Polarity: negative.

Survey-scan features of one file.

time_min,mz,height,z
12.36,249.151,9.1e0,-
12.36,134.988,8.5e0,-
12.37,136.870,1.6e1,-
12.37,102.942,1.0e1,-
12.37,128.877,4.1e0,-
12.38,199.809,3.4e1,-
12.38,164.836,2.0e1,-
12.38,178.968,8.1e0,-
12.40,125.923,5.0e0,-
12.41,164.837,1.6e1,-
12.41,176.827,1.4e1,-
12.41,249.148,1.2e1,-
12.41,163.865,1.0e1,-
12.42,117.930,2.7e1,-
12.42,101.934,7.1e0,-
12.43,114.932,1.1e1,-
12.43,159.861,1.1e1,-
12.43,113.924,4.1e0,-
12.44,173.827,6.1e0,-
12.45,117.926,2.3e1,-
12.45,102.947,8.1e0,-
12.45,179.838,4.1e0,-
12.46,328.760,8.1e0,-
12.46,206.828,6.1e0,-
12.47,157.859,4.1e0,-
12.48,199.803,3.8e1,-
12.48,183.014,1.1e1,-
12.48,118.991,7.1e0,-
12.49,201.802,1.2e1,-
12.49,155.868,5.1e0,-
12.50,277.140,3.0e0,-
12.51,118.901,9.1e0,-
12.51,134.869,9.3e0,-
12.51,151.879,5.1e0,-
12.52,161.859,1.1e1,-
12.53,114.936,8.1e0,-
12.53,178.972,7.1e0,-
12.56,164.836,1.8e1,-
12.57,311.166,3.3e1,-
12.57,125.875,2.5e1,-
12.57,405.262,1.9e1,-
12.58,114.940,1.2e1,-
12.58,320.743,8.9e0,-
12.58,206.832,7.1e0,-
12.59,168.838,4.6e1,-
12.59,486.290,1.7e1,-
12.60,134.890,3.7e1,-
12.60,486.275,2.2e1,-
12.60,102.952,1.0e1,-
12.61,311.172,3.1e1,-
12.62,195.811,4.9e1,-
12.62,669.506,4.1e0,-
12.62,162.838,4.5e1,-
12.64,134.988,8.3e0,-
12.64,143.865,6.1e0,-
12.65,316.727,1.2e1,-
12.66,100.932,2.5e1,-
12.67,178.980,7.1e0,-
12.67,200.858,5.1e0,-
12.67,179.841,4.1e0,-
12.68,135.899,9.8e0,-
12.68,100.929,2.4e1,-
12.68,164.834,1.4e1,-
12.68,140.871,4.5e0,-
12.68,234.823,4.1e0,-
12.69,162.981,8.9e0,-
12.70,486.284,2.4e1,-
12.70,125.873,2.4e1,-
12.70,136.870,1.8e1,-
12.71,102.925,1.0e1,-
12.71,153.867,8.1e0,-
12.72,176.832,1.2e1,-
12.72,114.932,1.0e1,-
12.72,146.937,6.9e0,-
12.73,112.982,1.2e1,-
12.73,311.166,3.5e1,-
12.73,161.856,1.1e1,-
12.73,183.011,7.1e0,-
12.73,318.711,5.1e0,-
12.74,134.893,4.2e1,-
12.74,118.924,7.5e0,-
12.74,178.859,6.7e0,-
12.74,143.857,5.6e0,-
12.75,155.866,8.1e0,-
12.76,141.865,8.1e0,-
12.77,134.986,5.5e0,-
12.77,177.843,4.2e0,-
12.78,162.838,4.7e1,-
12.79,174.829,4.2e1,-
12.79,102.936,1.5e1,-
12.79,353.211,5.1e0,-
12.80,137.004,3.1e1,-
12.80,117.926,2.2e1,-
12.82,299.257,1.5e1,-
12.82,128.933,4.1e0,-
12.84,405.262,2.0e1,-
12.84,183.013,1.0e1,-
12.85,309.175,1.5e1,-
12.85,320.729,6.2e0,-
12.85,143.869,6.1e0,-
